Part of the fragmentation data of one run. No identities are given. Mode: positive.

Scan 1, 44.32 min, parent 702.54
strong (>30%): 122.09 167.06 184.07 200.07 216.80 311.26 313.28 318.17 327.16 330.09 335.15 340.28 364.26 365.26 383.72 505.33 522.40 531.03 561.28 561.50 562.53 581.47 602.25 619.37 699.47 700.46 700.66 702.54

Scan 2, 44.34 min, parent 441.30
strong (>30%): 441.30
medium (5-30%): 109.09 171.00 181.07 240.39 278.16 291.07 325.29 331.18 333.16 344.92 368.18 373.23 403.32 417.32 438.19 439.14 439.24 439.31 439.39 439.48 441.21
weak (<5%): 182.91 359.88

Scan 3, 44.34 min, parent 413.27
strong (>30%): 55.68 184.07 235.09 301.15 301.21 389.18 398.38 413.14 413.27 413.32
medium (5-30%): 148.97 187.87 250.83 294.19 296.86 319.31 334.44 371.15 383.22 385.12 400.14 408.62 411.20 411.27 411.33 411.41 413.17 413.21

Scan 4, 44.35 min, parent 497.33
strong (>30%): 395.27 494.33 494.55 494.84 495.32 497.32 497.36 497.43
medium (5-30%): 191.07 202.28 226.95 243.10 329.13 339.96 359.59 362.94 382.28 396.29 397.15 398.19 431.29 443.30 452.33 465.37 466.33 488.65 495.36 495.46

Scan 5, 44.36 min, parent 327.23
strong (>30%): 209.87 238.91 246.20 252.61 263.19 278.94 285.28 325.12 325.15 325.20 327.23
medium (5-30%): 65.12 88.25 100.63 105.11 202.89 216.27 242.36 271.51 304.88 325.26 327.19

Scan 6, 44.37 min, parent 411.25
strong (>30%): 102.92 106.43 131.00 167.56 183.52 184.07 199.17 221.08 246.58 271.96 290.95 301.21 303.88 371.15 394.33 395.12 395.26 402.16 411.11 411.23 411.30
medium (5-30%): 172.25 287.20 386.79 406.75

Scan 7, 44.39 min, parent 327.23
strong (>30%): 325.16 327.23
medium (5-30%): 46.00 86.80 112.68 117.05 121.97 146.96 157.10 184.21 214.74 230.48 237.28 248.91 252.67 264.28 272.97 280.93 286.29 318.95 325.12 325.21 325.26 325.69 327.16 327.19
weak (<5%): 293.58

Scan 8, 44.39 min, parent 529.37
strong (>30%): 254.16 395.27 461.29 513.34 527.37 529.37
medium (5-30%): 139.07 161.34 219.03 250.17 335.25 338.16 379.22 390.31 391.34 395.35 396.10 396.29 399.36 458.32 462.14 462.18 462.28 489.29 494.28 512.32 526.32 527.31

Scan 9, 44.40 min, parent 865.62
strong (>30%): 395.29 593.27 865.62 865.68
medium (5-30%): 61.98 146.98 184.07 264.71 318.20 489.40 498.89 569.36 605.46 680.68 681.58 684.45 712.03 715.67 770.52 790.60 796.54 796.67 807.55 822.65 832.48 833.49 863.47 863.55

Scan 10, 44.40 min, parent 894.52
strong (>30%): 539.25 644.48 767.46 790.53 826.55 891.38 894.53
medium (5-30%): 146.98 158.96 226.94 337.14 371.17 432.17 453.25 459.16 520.31 540.23 621.48 622.46 728.66 729.36 823.53 827.48 848.45 860.51 891.31 891.50 891.73

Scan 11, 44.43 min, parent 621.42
strong (>30%): 618.43 621.43
medium (5-30%): 121.01 219.13 252.27 254.07 258.44 283.27 311.31 343.99 395.42 413.24 428.33 434.32 445.47 492.37 548.44 573.23 584.39 590.41 604.62 617.41 617.50 618.34 618.52 619.42 619.53 621.29

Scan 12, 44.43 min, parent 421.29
strong (>30%): 123.73 138.88 146.98 148.04 187.51 215.10 221.05 236.23 309.20 315.20 330.77 405.27 419.28 419.34 421.22 421.29
medium (5-30%): 55.47 282.14 306.23 309.17 345.90 357.15 378.98 383.25 385.97 401.32 413.13 418.34

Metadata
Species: Mus musculus
Mass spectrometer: maXis
Study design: Mass spectrometry of mouse samples from a maternal immune stimulation model of autism. Samples cover feces, intestine, cecum, brain and serum, plus plant feed and control runs.
Run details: material: intestine
Dataset: Autism MIA mouse model 20140808
